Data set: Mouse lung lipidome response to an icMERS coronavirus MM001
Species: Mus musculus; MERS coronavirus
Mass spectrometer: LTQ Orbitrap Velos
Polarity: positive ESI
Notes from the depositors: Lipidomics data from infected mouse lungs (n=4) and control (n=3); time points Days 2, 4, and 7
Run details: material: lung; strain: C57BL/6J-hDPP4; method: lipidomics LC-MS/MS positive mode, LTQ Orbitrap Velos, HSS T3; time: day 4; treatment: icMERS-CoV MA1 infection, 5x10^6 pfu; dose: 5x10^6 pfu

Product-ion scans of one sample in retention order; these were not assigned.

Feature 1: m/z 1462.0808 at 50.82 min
strong (>30%): 756.6633 706.6575 757.6769
medium (5-30%): 707.6454 770.6829 720.6575 771.6883 939.7472 721.6456
weak (<5%): 1404.2947 889.7140 940.7322 1403.1774 890.7250

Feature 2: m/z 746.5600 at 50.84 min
strong (>30%): 184.0774
medium (5-30%): 185.0609 386.2885 362.3218 728.5861 186.0710 687.5737
weak (<5%): 361.3118 385.3655 339.3141 388.2955 605.6967 686.5588 729.7922

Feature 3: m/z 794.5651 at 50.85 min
strong (>30%): 184.0794
medium (5-30%): 653.7566 776.7692
weak (<5%): 735.5193 403.4149 526.5308 571.6446 508.4762 474.5766 762.8834 524.4770 696.7382

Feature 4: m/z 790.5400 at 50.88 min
strong (>30%): 605.6951
medium (5-30%): 649.7783 604.7213 603.7267 184.1237
weak (<5%): 650.7482 648.8617 772.8871 606.5155 647.5811 747.2415

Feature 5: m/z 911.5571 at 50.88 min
strong (>30%): 651.6903 283.0590
medium (5-30%): 629.7102 669.6923
weak (<5%): 650.7589 893.8610 627.4724 283.9359 780.6725 265.0478 443.3204 649.7991

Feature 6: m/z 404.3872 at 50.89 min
strong (>30%): 369.3504 404.3826
medium (5-30%): 161.1323 243.2110 189.1625 386.3425 175.1480 287.2726 135.1169 387.3593 95.0854 233.2267 184.0721 121.1012

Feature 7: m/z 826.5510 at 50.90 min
strong (>30%): 627.6500 641.6663
medium (5-30%): 808.7148 184.0307
weak (<5%): 524.4659 709.6826 685.6771 728.7253 341.3523 631.7224 768.5950 725.6930 708.6923

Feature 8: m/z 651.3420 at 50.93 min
strong (>30%): 634.2610 295.3009
medium (5-30%): 322.0136 341.3312 277.3056 634.9813
weak (<5%): 367.3867 632.6323 595.5638 201.1095 169.1198 181.1597 197.2275 371.1752

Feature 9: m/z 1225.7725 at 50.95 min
strong (>30%): 1207.9023 1208.9498
medium (5-30%): 559.6253 576.4191 959.2958 594.5243 706.8878 1082.0022 1194.1604 564.3557 597.3516 1166.4735 869.6167 887.6322

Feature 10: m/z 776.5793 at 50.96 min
strong (>30%): 635.6467 591.6874 184.1044
medium (5-30%): 758.6779
weak (<5%): 577.7454 392.4123 388.3523 496.5379 649.6752 678.7362 650.6702 592.3708 184.9996

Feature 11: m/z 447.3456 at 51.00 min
strong (>30%): 289.1823 141.1340
medium (5-30%): 307.2354 85.1152 99.0951 149.0818
weak (<5%): 430.9108 287.7838 83.1004 167.1199

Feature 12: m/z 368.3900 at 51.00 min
strong (>30%): 243.2628 259.2928 257.2884 161.1411 175.1451 203.1400 205.1949 273.2277
medium (5-30%): 135.0375 215.1913 219.2204 149.1638 247.2759 201.2300

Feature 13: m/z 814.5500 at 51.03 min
strong (>30%): 629.6675 673.6421
medium (5-30%): 628.6990 627.6774 184.0847
weak (<5%): 674.6451 796.6650 630.3347 601.7323 716.7262

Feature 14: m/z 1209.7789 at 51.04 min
strong (>30%): 902.8712 902.0026
medium (5-30%): 560.7623 900.9207 1191.9741 740.9240 559.6223 577.7822 739.7740 879.9375 587.3994
weak (<5%): 582.3154 583.4240 576.8658

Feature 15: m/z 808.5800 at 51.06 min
strong (>30%): 184.0584 667.6750 185.0271
medium (5-30%): 790.6710 186.0262 623.6106
weak (<5%): 311.3480 613.6653 666.6254 791.6940 482.5217 665.6831 747.7250 199.1941

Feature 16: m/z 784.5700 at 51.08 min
strong (>30%): 184.0584
medium (5-30%): 185.0293 643.6266 186.0467 766.6902
weak (<5%): 262.0150 599.5527 723.7024 741.6831

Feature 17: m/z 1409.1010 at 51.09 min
strong (>30%): 889.7385 706.6774 703.7272
medium (5-30%): 720.6985
weak (<5%): 890.6510 717.7637 707.3441 704.5696 705.8701 809.8621 886.7493 685.7433 887.9115 830.7369

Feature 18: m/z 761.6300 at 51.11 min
strong (>30%): 184.0741
medium (5-30%): 185.0948 719.7115 743.7061 621.5724 576.4806 620.5568
weak (<5%): 744.7211 505.4312 635.6494 725.6377 703.6527 577.3493 520.7568

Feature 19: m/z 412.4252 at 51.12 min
strong (>30%): 394.4403
medium (5-30%): 395.4453 301.1405
weak (<5%): 184.0744 234.1150 135.8822 375.1560 355.7072 127.9907 124.8482 98.9413

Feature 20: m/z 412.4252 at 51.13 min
strong (>30%): 395.4880
medium (5-30%): 301.2782 376.3989 377.7310 354.2362
weak (<5%): 155.0885 211.0433 325.2208 366.6967 107.1077 404.1410 215.1099 329.3852 138.0996

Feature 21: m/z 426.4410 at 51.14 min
strong (>30%): 366.3541 398.6604 297.3106 364.6608 327.3492 353.4143 184.1829 384.8988 404.9293 390.4514 391.3040 305.2863 410.3992 224.1656

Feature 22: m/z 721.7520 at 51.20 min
strong (>30%): 368.4203 662.5735
medium (5-30%): 184.0236 538.5818 703.6677 663.5326
weak (<5%): 704.6519 623.6461 185.0847 354.4357 369.1635 539.5380 198.1783

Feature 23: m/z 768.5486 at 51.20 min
strong (>30%): 627.6711 184.1501
medium (5-30%): 750.8268 599.6716 709.6484 725.6365
weak (<5%): 405.4297 750.0474 384.4135 512.3359 710.6418 540.2739 736.7122 751.7886

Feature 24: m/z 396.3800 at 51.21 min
strong (>30%): 378.4241 349.4086 379.4272 366.4454 369.4278

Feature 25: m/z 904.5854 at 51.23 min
strong (>30%): 886.7130
medium (5-30%): 846.7605 611.6609 845.6689 820.6987 601.6841 868.6803 806.7690 844.7178 887.7933 664.5192 600.6143 872.7997
weak (<5%): 763.8131

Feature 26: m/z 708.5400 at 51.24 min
strong (>30%): 184.0731
medium (5-30%): 185.0768 186.0774
weak (<5%): 124.9997

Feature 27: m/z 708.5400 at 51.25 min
strong (>30%): 184.0989 185.1276
medium (5-30%): 186.1380

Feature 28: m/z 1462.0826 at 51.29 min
strong (>30%): 756.6743 706.6550
medium (5-30%): 770.7994 720.6998 939.7366 889.6908
weak (<5%): 1403.2152 915.7653 757.7167 732.7166 940.7789 941.8550 707.6197 729.8074

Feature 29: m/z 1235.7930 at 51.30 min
strong (>30%): 1218.0217 929.0033
medium (5-30%): 1175.9099 1190.0157 708.0332 585.3630 607.3997 765.0447 927.9304 652.4329 365.4243 881.3010 979.7135 1091.9879

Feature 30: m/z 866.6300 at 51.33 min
strong (>30%): 681.6979 808.6931 848.8594
medium (5-30%): 680.8633 725.7584 735.7163 568.5410 834.8536 807.6617 482.3738 679.7664 184.2054 402.3904 768.6105
